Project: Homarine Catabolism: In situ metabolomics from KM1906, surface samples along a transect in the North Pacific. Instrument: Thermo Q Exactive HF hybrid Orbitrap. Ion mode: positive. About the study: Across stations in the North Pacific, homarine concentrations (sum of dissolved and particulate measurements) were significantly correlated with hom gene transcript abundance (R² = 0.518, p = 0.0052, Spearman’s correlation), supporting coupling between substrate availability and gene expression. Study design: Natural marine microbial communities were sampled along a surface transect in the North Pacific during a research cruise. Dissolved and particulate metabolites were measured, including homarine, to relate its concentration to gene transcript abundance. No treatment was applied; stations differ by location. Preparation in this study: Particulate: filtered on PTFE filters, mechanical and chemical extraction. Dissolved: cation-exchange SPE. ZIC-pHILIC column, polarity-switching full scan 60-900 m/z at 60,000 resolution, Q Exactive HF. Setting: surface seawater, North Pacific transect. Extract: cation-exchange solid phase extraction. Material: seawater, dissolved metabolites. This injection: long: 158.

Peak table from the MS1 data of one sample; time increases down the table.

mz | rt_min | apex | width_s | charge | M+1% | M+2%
196.080 | 8.36 | 1.7e4 | 49 | - | - | -
140.871 | 8.36 | 1.6e4 | 20 | - | - | -
162.113 | 8.38 | 5.2e4 | 19 | - | - | -
93.045 | 8.38 | 2.8e4 | 74 | - | - | -
71.069 | 8.38 | 1.5e4 | 6 | - | - | -
136.076 | 8.39 | 2.0e4 | 26 | - | - | -
132.066 | 8.39 | 1.7e4 | 20 | - | - | -
123.085 | 8.41 | 8.4e4 | 19 | - | - | -
154.086 | 8.41 | 1.7e4 | 57 | - | - | -
78.956 | 8.41 | 1.6e4 | 6 | - | - | -
102.067 | 8.42 | 2.2e4 | 15 | - | - | -
112.040 | 8.44 | 6.5e4 | 21 | - | - | -
107.050 | 8.44 | 5.6e4 | 24 | - | - | -
105.068 | 8.44 | 2.4e4 | 14 | - | - | -
113.033 | 8.44 | 2.2e4 | 25 | - | - | -
68.050 | 8.44 | 1.9e4 | 15 | - | - | -
228.143 | 8.44 | 1.5e4 | 7 | - | - | -
154.057 | 8.46 | 7.3e4 | 18 | - | - | -
144.063 | 8.46 | 1.8e4 | 12 | - | - | -
152.057 | 8.47 | 7.2e4 | 23 | - | - | -
106.075 | 8.47 | 2.5e4 | 24 | - | - | -
199.018 | 8.47 | 2.1e4 | 17 | - | - | -
168.158 | 8.47 | 1.9e4 | 61 | - | - | -
289.249 | 8.47 | 1.6e4 | 12 | - | - | -
258.118 | 8.49 | 4.2e4 | 16 | - | - | -
156.038 | 8.49 | 2.1e4 | 14 | - | - | -
276.128 | 8.49 | 2.0e4 | 16 | - | - | -
113.060 | 8.49 | 2.0e4 | 67 | - | - | -
137.107 | 8.49 | 1.7e4 | 28 | - | - | -
114.067 | 8.49 | 1.7e4 | 14 | - | - | -
128.143 | 8.49 | 1.6e4 | 19 | - | - | -
216.107 | 8.49 | 1.5e4 | 14 | - | - | -
185.076 | 8.49 | 1.4e4 | 16 | - | - | -
156.051 | 8.50 | 4.6e4 | 20 | - | - | -
138.028 | 8.50 | 4.2e4 | 21 | - | - | -
174.039 | 8.50 | 1.8e4 | 21 | - | - | -
209.154 | 8.50 | 1.5e4 | 6 | - | - | -
288.290 | 8.52 | 1.8e4 | 9 | - | - | -
164.981 | 8.52 | 1.8e4 | 13 | - | - | -
127.112 | 8.52 | 1.6e4 | 8 | - | - | -
241.003 | 8.52 | 1.4e4 | 8 | - | - | -
392.960 | 8.54 | 1.5e4 | 7 | - | - | -
148.097 | 8.55 | 4.0e4 | 20 | - | - | -
193.010 | 8.55 | 3.7e4 | 22 | - | - | -
218.063 | 8.55 | 3.1e4 | 21 | - | - | -
115.087 | 8.55 | 1.9e4 | 10 | - | - | -
208.181 | 8.55 | 1.8e4 | 10 | - | - | -
71.050 | 8.55 | 1.8e4 | 41 | - | - | -
176.039 | 8.55 | 1.7e4 | 11 | - | - | -
137.082 | 8.55 | 1.7e4 | 11 | - | - | -
236.149 | 8.57 | 3.3e4 | 16 | - | - | -
153.128 | 8.57 | 1.7e4 | 15 | - | - | -
211.097 | 8.57 | 1.7e4 | 10 | - | - | -
152.128 | 8.57 | 1.6e4 | 16 | - | - | -
89.060 | 8.58 | 1.8e4 | 21 | - | - | -
144.077 | 8.58 | 1.4e4 | 7 | - | - | -
294.076 | 8.60 | 2.7e4 | 28 | - | - | -
162.984 | 8.60 | 2.3e4 | 51 | - | - | -
218.211 | 8.60 | 2.0e4 | 13 | - | - | -
274.012 | 8.60 | 1.9e4 | 9 | - | - | -
153.077 | 8.60 | 1.7e4 | 74 | - | - | -
395.920 | 8.61 | 2.2e4 | 47 | - | - | -
280.900 | 8.61 | 1.6e4 | 24 | - | - | -
327.078 | 8.61 | 1.5e4 | 12 | - | - | -
574.853 | 8.61 | 1.5e4 | 10 | - | - | -
160.097 | 8.63 | 5.3e4 | 24 | - | - | -
416.847 | 8.63 | 2.9e4 | 29 | - | - | -
165.058 | 8.63 | 2.8e4 | 15 | - | - | -
180.102 | 8.63 | 2.8e4 | 20 | - | - | -
475.894 | 8.63 | 1.9e4 | 39 | - | - | -
204.114 | 8.63 | 1.9e4 | 15 | - | - | -
366.373 | 8.63 | 1.7e4 | 7 | - | - | -
188.948 | 8.63 | 1.7e4 | 24 | - | - | -
125.130 | 8.64 | 7.0e4 | 20 | - | - | -
147.047 | 8.64 | 2.4e4 | 14 | - | - | -
708.512 | 8.64 | 2.0e4 | 32 | - | - | -
117.103 | 8.64 | 1.8e4 | 32 | - | - | -
357.880 | 8.64 | 1.5e4 | 10 | - | - | -
95.061 | 8.66 | 8.3e4 | 13 | - | - | -
240.918 | 8.66 | 3.1e4 | 26 | - | - | -
79.125 | 8.66 | 2.5e4 | 18 | - | - | -
141.983 | 8.66 | 1.8e4 | 15 | - | - | -
173.092 | 8.66 | 1.7e4 | 18 | - | - | -
445.165 | 8.68 | 2.5e4 | 41 | - | - | -
227.201 | 8.68 | 1.6e4 | 9 | - | - | -
318.028 | 8.68 | 1.5e4 | 17 | - | - | -
123.081 | 8.68 | 1.5e4 | 9 | - | - | -
170.100 | 8.69 | 4.8e4 | 19 | - | - | -
129.066 | 8.69 | 1.9e4 | 8 | - | - | -
244.264 | 8.69 | 1.7e4 | 10 | - | - | -
127.140 | 8.71 | 4.7e4 | 15 | - | - | -
120.066 | 8.71 | 2.5e4 | 26 | - | - | -
166.975 | 8.72 | 1.8e4 | 38 | - | - | -
126.092 | 8.74 | 1.7e4 | 33 | - | - | -
397.916 | 8.75 | 2.2e4 | 75 | - | - | -
194.103 | 8.75 | 2.0e4 | 30 | - | - | -
115.076 | 8.75 | 1.7e4 | 40 | - | - | -
98.061 | 8.77 | 2.0e4 | 98 | - | - | -
127.112 | 8.77 | 1.7e4 | 10 | - | - | -
105.070 | 8.77 | 1.5e4 | 19 | - | - | -
120.056 | 8.79 | 4.3e4 | 14 | - | - | -
85.051 | 8.79 | 4.3e4 | 10 | - | - | -
69.045 | 8.79 | 3.0e4 | 20 | - | - | -
556.843 | 8.79 | 2.2e4 | 34 | - | - | -
144.081 | 8.79 | 2.0e4 | 31 | - | - | -
430.025 | 8.79 | 1.8e4 | 33 | - | - | -
188.128 | 8.79 | 1.8e4 | 55 | - | - | -
120.081 | 8.79 | 1.7e4 | 12 | - | - | -
115.087 | 8.79 | 1.7e4 | 69 | - | - | -
84.081 | 8.79 | 1.7e4 | 41 | - | - | -
121.051 | 8.79 | 1.6e4 | 4 | - | - | -
243.207 | 8.79 | 1.5e4 | 14 | - | - | -
456.883 | 8.79 | 1.5e4 | 16 | - | - | -
218.936 | 8.80 | 7.8e4 | 39 | - | - | -
235.081 | 8.80 | 6.3e4 | 52 | - | - | -
106.066 | 8.80 | 2.8e4 | 11 | - | - | -
137.984 | 8.80 | 2.4e4 | 27 | - | - | -
110.060 | 8.80 | 1.9e4 | 84 | - | - | -
157.170 | 8.80 | 1.8e4 | 27 | - | - | -
137.107 | 8.80 | 1.8e4 | 14 | - | - | -
708.513 | 8.80 | 1.7e4 | 7 | - | - | -
115.050 | 8.80 | 1.7e4 | 23 | - | - | -
277.098 | 8.80 | 1.7e4 | 24 | - | - | -
183.102 | 8.80 | 1.6e4 | 14 | - | - | -
97.040 | 8.82 | 6.9e4 | 30 | - | - | -
356.881 | 8.82 | 6.6e4 | 35 | - | - | -
96.056 | 8.82 | 4.0e4 | 20 | - | - | -
335.978 | 8.82 | 3.9e4 | 29 | - | - | -
107.967 | 8.82 | 3.6e4 | 37 | - | - | -
127.087 | 8.82 | 3.2e4 | 27 | - | - | -
234.918 | 8.82 | 2.3e4 | 29 | - | - | -
279.903 | 8.82 | 2.2e4 | 50 | - | - | -
143.082 | 8.82 | 1.9e4 | 17 | - | - | -
73.040 | 8.82 | 1.8e4 | 37 | - | - | -
108.045 | 8.82 | 1.7e4 | 39 | - | - | -
249.185 | 8.82 | 1.6e4 | 5 | - | - | -
209.013 | 8.82 | 1.5e4 | 15 | - | - | -
154.050 | 8.83 | 8.7e4 | 27 | - | - | -
127.050 | 8.83 | 8.1e4 | 16 | - | - | -
105.043 | 8.83 | 5.7e4 | 44 | - | - | -
200.071 | 8.83 | 4.5e4 | 14 | - | - | -
212.033 | 8.83 | 3.4e4 | 33 | - | - | -
136.062 | 8.83 | 2.1e4 | 35 | - | - | -
179.064 | 8.83 | 2.0e4 | 14 | - | - | -
99.092 | 8.83 | 1.8e4 | 21 | - | - | -
130.123 | 8.83 | 1.7e4 | 24 | - | - | -
316.188 | 8.85 | 2.9e4 | 40 | - | - | -
229.082 | 8.85 | 2.8e4 | 17 | - | - | -
107.061 | 8.85 | 2.7e4 | 28 | - | - | -
174.113 | 8.85 | 2.2e4 | 44 | - | - | -
113.046 | 8.85 | 2.2e4 | 8 | - | - | -
140.082 | 8.85 | 2.1e4 | 22 | - | - | -
222.950 | 8.85 | 2.0e4 | 19 | - | - | -
188.027 | 8.85 | 1.9e4 | 33 | - | - | -
141.955 | 8.85 | 1.7e4 | 20 | - | - | -
112.087 | 8.86 | 3.5e4 | 64 | - | - | -
109.076 | 8.86 | 2.3e4 | 120 | - | - | -
396.395 | 8.86 | 1.9e4 | 138 | - | - | -
261.144 | 8.86 | 1.8e4 | 14 | - | - | -
141.983 | 8.86 | 1.7e4 | 68 | - | - | -
78.956 | 8.86 | 1.7e4 | 29 | - | - | -
198.149 | 8.86 | 1.6e4 | 23 | - | - | -
114.067 | 8.86 | 1.5e4 | 47 | - | - | -
77.039 | 8.88 | 3.0e4 | 89 | - | - | -
72.045 | 8.88 | 1.8e4 | 16 | - | - | -
248.164 | 8.88 | 1.8e4 | 127 | - | - | -
89.060 | 8.88 | 1.7e4 | 5 | - | - | -
96.958 | 8.88 | 1.6e4 | 14 | - | - | -
171.186 | 8.88 | 1.5e4 | 7 | - | - | -
212.074 | 8.89 | 8.1e4 | 27 | - | - | -
168.946 | 8.89 | 3.5e4 | 22 | - | - | -
118.050 | 8.89 | 2.5e4 | 17 | - | - | -
402.885 | 8.89 | 2.0e4 | 51 | - | - | -
266.181 | 8.89 | 1.8e4 | 27 | - | - | -
343.154 | 8.89 | 1.8e4 | 107 | - | - | -
101.079 | 8.89 | 1.7e4 | 24 | - | - | -
224.128 | 8.91 | 8.2e4 | 18 | - | - | -
100.040 | 8.91 | 4.8e4 | 18 | - | - | -
300.885 | 8.91 | 3.8e4 | 33 | - | - | -
140.037 | 8.91 | 2.2e4 | 9 | - | - | -
322.910 | 8.93 | 3.1e4 | 9 | - | - | -
113.071 | 8.93 | 2.8e4 | 17 | - | - | -
338.870 | 8.93 | 2.6e4 | 34 | - | - | -
378.863 | 8.93 | 2.6e4 | 30 | - | - | -
395.053 | 8.93 | 2.4e4 | 13 | - | - | -
352.909 | 8.93 | 1.9e4 | 41 | - | - | -
123.067 | 8.93 | 1.8e4 | 21 | - | - | -
131.163 | 8.93 | 1.7e4 | 17 | - | - | -
105.068 | 8.93 | 1.7e4 | 38 | - | - | -
170.118 | 8.93 | 1.4e4 | 17 | - | - | -
313.176 | 8.93 | 1.4e4 | 7 | - | - | -
234.134 | 8.94 | 2.2e4 | 83 | - | - | -
398.913 | 8.94 | 1.8e4 | 8 | - | - | -
213.060 | 8.94 | 1.8e4 | 13 | - | - | -
318.939 | 8.94 | 1.7e4 | 27 | - | - | -
192.123 | 8.94 | 1.6e4 | 13 | - | - | -
178.107 | 8.96 | 3.7e4 | 16 | - | - | -
227.281 | 8.96 | 2.2e4 | 32 | - | - | -
266.100 | 8.96 | 2.2e4 | 30 | - | - | -
244.264 | 8.96 | 1.8e4 | 9 | - | - | -
284.295 | 8.96 | 1.7e4 | 14 | - | - | -
224.992 | 8.96 | 1.7e4 | 15 | - | - | -
205.947 | 8.96 | 1.7e4 | 12 | - | - | -
294.972 | 8.97 | 1.8e4 | 6 | - | - | -
93.070 | 8.97 | 1.8e4 | 12 | - | - | -
129.077 | 8.97 | 1.7e4 | 38 | - | - | -
156.102 | 8.97 | 1.6e4 | 4 | - | - | -
144.928 | 8.99 | 4.6e4 | 30 | - | - | -
230.085 | 8.99 | 2.2e4 | 126 | - | - | -
185.154 | 8.99 | 1.9e4 | 13 | - | - | -
357.880 | 8.99 | 1.8e4 | 12 | - | - | -
230.065 | 8.99 | 1.8e4 | 64 | - | - | -
130.134 | 8.99 | 1.5e4 | 29 | - | - | -
155.082 | 9.00 | 4.9e4 | 18 | - | - | -
182.048 | 9.00 | 2.7e4 | 70 | - | - | -
479.865 | 9.00 | 1.8e4 | 36 | - | - | -
168.066 | 9.02 | 2.2e4 | 28 | - | - | -
185.117 | 9.02 | 1.5e4 | 5 | - | - | -
138.091 | 9.02 | 1.5e4 | 7 | - | - | -
353.936 | 9.03 | 2.8e4 | 11 | - | - | -
137.082 | 9.03 | 1.7e4 | 18 | - | - | -
276.895 | 9.05 | 2.7e4 | 12 | - | - | -
211.108 | 9.05 | 2.3e4 | 38 | - | - | -
336.862 | 9.05 | 1.7e4 | 4 | - | - | -
156.138 | 9.06 | 4.0e4 | 106 | - | - | -
288.290 | 9.06 | 2.3e4 | 113 | - | - | -
142.004 | 9.08 | 2.5e4 | 64 | - | - | -
124.100 | 9.08 | 2.2e4 | 25 | - | - | -
198.113 | 9.08 | 1.9e4 | 21 | - | - | -
164.107 | 9.08 | 1.9e4 | 17 | - | - | -
68.050 | 9.08 | 1.5e4 | 7 | - | - | -
102.067 | 9.08 | 1.5e4 | 16 | - | - | -
173.081 | 9.08 | 1.4e4 | 8 | - | - | -
680.481 | 9.10 | 1.8e4 | 65 | - | - | -
201.092 | 9.11 | 3.1e4 | 16 | - | - | -
124.112 | 9.11 | 2.9e4 | 16 | - | - | -
372.089 | 9.11 | 2.0e4 | 8 | - | - | -
125.082 | 9.11 | 1.9e4 | 49 | - | - | -
164.141 | 9.11 | 1.7e4 | 12 | - | - | -
116.053 | 9.11 | 1.7e4 | 6 | - | - | -
212.165 | 9.11 | 1.7e4 | 13 | - | - | -
243.134 | 9.11 | 1.5e4 | 11 | - | - | -
120.096 | 9.13 | 3.9e4 | 14 | - | - | -
205.993 | 9.13 | 2.8e4 | 29 | - | - | -
409.950 | 9.13 | 2.4e4 | 29 | - | - | -
184.061 | 9.13 | 2.2e4 | 23 | - | - | -
286.117 | 9.13 | 2.1e4 | 18 | - | - | -
113.060 | 9.13 | 1.9e4 | 92 | - | - | -
227.278 | 9.13 | 1.7e4 | 7 | - | - | -
312.230 | 9.13 | 1.6e4 | 20 | - | - | -
196.081 | 9.13 | 1.6e4 | 46 | - | - | -
324.217 | 9.13 | 1.6e4 | 10 | - | - | -
90.055 | 9.13 | 1.5e4 | 29 | - | - | -
76.103 | 9.14 | 8.2e4 | 17 | - | - | -
190.050 | 9.14 | 5.6e4 | 27 | - | - | -
152.071 | 9.16 | 5.2e4 | 19 | - | - | -
418.153 | 9.16 | 4.3e4 | 14 | - | - | -
145.097 | 9.16 | 2.8e4 | 26 | - | - | -
120.102 | 9.16 | 2.8e4 | 18 | - | - | -
407.953 | 9.16 | 2.6e4 | 8 | - | - | -
360.181 | 9.16 | 2.4e4 | 166 | - | - | -
193.134 | 9.16 | 1.8e4 | 29 | - | - | -
211.097 | 9.16 | 1.7e4 | 8 | - | - | -
574.853 | 9.16 | 1.7e4 | 37 | - | - | -
249.185 | 9.16 | 1.5e4 | 11 | - | - | -
294.033 | 9.17 | 5.7e4 | 32 | - | - | -
167.079 | 9.17 | 2.8e4 | 17 | - | - | -
75.097 | 9.17 | 2.5e4 | 14 | - | - | -
150.128 | 9.17 | 1.7e4 | 11 | - | - | -
322.910 | 9.17 | 1.5e4 | 13 | - | - | -
313.176 | 9.17 | 1.5e4 | 24 | - | - | -
136.062 | 9.19 | 1.6e4 | 26 | - | - | -
144.077 | 9.19 | 1.5e4 | 9 | - | - | -
373.095 | 9.20 | 8.0e4 | 15 | - | - | -
244.061 | 9.20 | 2.1e4 | 19 | - | - | -
247.129 | 9.20 | 1.8e4 | 13 | - | - | -
152.128 | 9.20 | 1.4e4 | 20 | - | - | -
257.153 | 9.22 | 6.1e4 | 23 | - | - | -
716.026 | 9.22 | 5.3e4 | 11 | - | - | -
244.118 | 9.22 | 4.5e4 | 54 | - | - | -
206.140 | 9.22 | 3.8e4 | 188 | - | - | -
226.107 | 9.22 | 3.7e4 | 58 | - | - | -
724.975 | 9.22 | 3.0e4 | 9 | - | - | -
458.847 | 9.22 | 3.0e4 | 25 | - | - | -
174.994 | 9.22 | 2.9e4 | 26 | - | - | -
720.981 | 9.22 | 2.7e4 | 12 | - | - | -
520.356 | 9.22 | 2.3e4 | 29 | - | - | -
724.015 | 9.22 | 2.2e4 | 10 | - | - | -
378.906 | 9.22 | 2.2e4 | 23 | - | - | -
122.072 | 9.22 | 2.2e4 | 116 | - | - | -
191.999 | 9.22 | 2.1e4 | 14 | - | - | -
104.024 | 9.22 | 2.0e4 | 22 | - | - | -
741.099 | 9.22 | 1.9e4 | 8 | - | - | -
160.097 | 9.22 | 1.7e4 | 7 | - | - | -
202.108 | 9.22 | 1.7e4 | 29 | - | - | -
209.154 | 9.22 | 1.5e4 | 9 | - | - | -
711.071 | 9.23 | 8.5e4 | 9 | - | - | -
720.020 | 9.23 | 6.0e4 | 11 | - | - | -
349.995 | 9.23 | 5.1e4 | 29 | - | - | -
709.073 | 9.23 | 4.2e4 | 9 | - | - | -
717.062 | 9.23 | 3.8e4 | 9 | - | - | -
722.978 | 9.23 | 2.8e4 | 11 | - | - | -
722.017 | 9.23 | 2.7e4 | 10 | - | - | -
719.059 | 9.23 | 2.5e4 | 9 | - | - | -
214.943 | 9.23 | 2.4e4 | 29 | - | - | -
220.030 | 9.23 | 2.1e4 | 14 | - | - | -
516.805 | 9.23 | 2.0e4 | 14 | - | - | -
718.023 | 9.25 | 6.6e4 | 10 | - | - | -
126.053 | 9.25 | 3.0e4 | 23 | - | - | -
714.029 | 9.25 | 2.5e4 | 10 | - | - | -
238.940 | 9.25 | 2.4e4 | 11 | - | - | -
124.039 | 9.25 | 2.3e4 | 46 | - | - | -
200.859 | 9.25 | 1.9e4 | 20 | - | - | -
180.102 | 9.25 | 1.8e4 | 8 | - | - | -
200.008 | 9.25 | 1.7e4 | 19 | - | - | -
746.054 | 9.25 | 1.6e4 | 11 | - | - | -
219.941 | 9.25 | 1.6e4 | 20 | - | - | -
718.983 | 9.25 | 1.5e4 | 7 | - | - | -
149.129 | 9.25 | 1.5e4 | 9 | - | - | -
202.144 | 9.25 | 1.5e4 | 11 | - | - | -
89.060 | 9.25 | 1.4e4 | 31 | - | - | -
258.818 | 9.27 | 2.1e4 | 26 | - | - | -
148.039 | 9.27 | 1.7e4 | 27 | - | - | -
727.935 | 9.27 | 1.6e4 | 10 | - | - | -
97.017 | 9.28 | 8.0e4 | 33 | - | - | -
456.883 | 9.28 | 2.5e4 | 31 | - | - | -
289.176 | 9.28 | 2.1e4 | 37 | - | - | -
221.938 | 9.28 | 1.8e4 | 15 | - | - | -
725.936 | 9.28 | 1.6e4 | 8 | - | - | -
351.991 | 9.30 | 4.0e4 | 29 | - | - | -
366.373 | 9.30 | 1.5e4 | 44 | - | - | -
121.975 | 9.31 | 3.7e4 | 29 | - | - | -
183.102 | 9.31 | 1.7e4 | 31 | - | - | -
137.082 | 9.31 | 1.7e4 | 9 | - | - | -
263.952 | 9.31 | 1.7e4 | 22 | - | - | -
156.150 | 9.31 | 1.5e4 | 26 | - | - | -
148.035 | 9.33 | 4.9e4 | 53 | - | - | -
416.216 | 9.33 | 1.8e4 | 18 | - | - | -
198.011 | 9.36 | 4.0e4 | 26 | - | - | -
254.824 | 9.36 | 3.0e4 | 11 | - | - | -
233.872 | 9.36 | 2.0e4 | 23 | - | - | -
139.075 | 9.36 | 1.9e4 | 27 | - | - | -
231.875 | 9.36 | 1.8e4 | 19 | - | - | -
96.033 | 9.36 | 1.8e4 | 92 | - | - | -
380.869 | 9.36 | 1.5e4 | 11 | - | - | -
98.919 | 9.36 | 1.4e4 | 10 | - | - | -
138.907 | 9.38 | 6.2e4 | 27 | - | - | -
156.984 | 9.38 | 3.4e4 | 24 | - | - | -
198.149 | 9.38 | 1.9e4 | 40 | - | - | -
115.076 | 9.38 | 1.8e4 | 58 | - | - | -
547.916 | 9.38 | 1.6e4 | 20 | - | - | -
115.051 | 9.39 | 2.6e4 | 18 | - | - | -
144.102 | 9.39 | 2.0e4 | 19 | - | - | -
136.076 | 9.39 | 1.9e4 | 53 | - | - | -
436.343 | 9.39 | 1.8e4 | 61 | - | - | -
425.267 | 9.39 | 1.4e4 | 30 | - | - | -
196.865 | 9.41 | 4.0e4 | 28 | - | - | -
198.862 | 9.41 | 4.0e4 | 27 | - | - | -
256.821 | 9.41 | 3.1e4 | 26 | - | - | -
137.107 | 9.41 | 1.6e4 | 14 | - | - | -
318.028 | 9.41 | 1.6e4 | 11 | - | - | -
157.097 | 9.41 | 1.5e4 | 26 | - | - | -
95.019 | 9.41 | 1.5e4 | 10 | - | - | -
164.971 | 9.41 | 1.5e4 | 26 | - | - | -
140.904 | 9.43 | 4.1e4 | 26 | - | - | -
210.930 | 9.43 | 2.2e4 | 42 | - | - | -
211.097 | 9.43 | 2.1e4 | 23 | - | - | -
147.997 | 9.43 | 1.9e4 | 14 | - | - | -
416.373 | 9.43 | 1.4e4 | 19 | - | - | -
146.000 | 9.44 | 5.7e4 | 15 | - | - | -
96.922 | 9.44 | 3.5e4 | 29 | - | - | -
332.186 | 9.44 | 1.5e4 | 35 | - | - | -
516.805 | 9.44 | 1.5e4 | 15 | - | - | -
356.280 | 9.46 | 2.0e4 | 98 | - | - | -
133.061 | 9.46 | 1.6e4 | 22 | - | - | -
102.067 | 9.46 | 1.5e4 | 25 | - | - | -
336.862 | 9.48 | 2.0e4 | 14 | - | - | -
476.857 | 9.48 | 1.9e4 | 13 | - | - | -
213.094 | 9.48 | 1.6e4 | 27 | - | - | -
353.936 | 9.49 | 2.3e4 | 18 | - | - | -
140.107 | 9.49 | 1.8e4 | 22 | - | - | -
276.895 | 9.51 | 3.5e4 | 13 | - | - | -
170.154 | 9.51 | 1.8e4 | 9 | - | - | -
123.117 | 9.52 | 2.4e4 | 27 | - | - | -
414.839 | 9.52 | 2.2e4 | 11 | - | - | -
130.065 | 9.52 | 1.8e4 | 67 | - | - | -
390.964 | 9.52 | 1.6e4 | 10 | - | - | -
198.113 | 9.52 | 1.6e4 | 5 | - | - | -
68.050 | 9.52 | 1.5e4 | 13 | - | - | -
278.893 | 9.52 | 1.5e4 | 6 | - | - | -
249.185 | 9.52 | 1.5e4 | 11 | - | - | -
188.948 | 9.54 | 1.6e4 | 25 | - | - | -
208.935 | 9.55 | 3.5e4 | 183 | - | - | -
231.159 | 9.55 | 1.5e4 | 20 | - | - | -
143.082 | 9.57 | 3.7e4 | 16 | - | - | -
209.154 | 9.58 | 1.6e4 | 15 | - | - | -
251.223 | 9.58 | 1.6e4 | 33 | - | - | -
117.139 | 9.58 | 1.5e4 | 28 | - | - | -
134.081 | 9.60 | 5.4e4 | 38 | - | - | -
230.916 | 9.60 | 2.6e4 | 86 | - | - | -
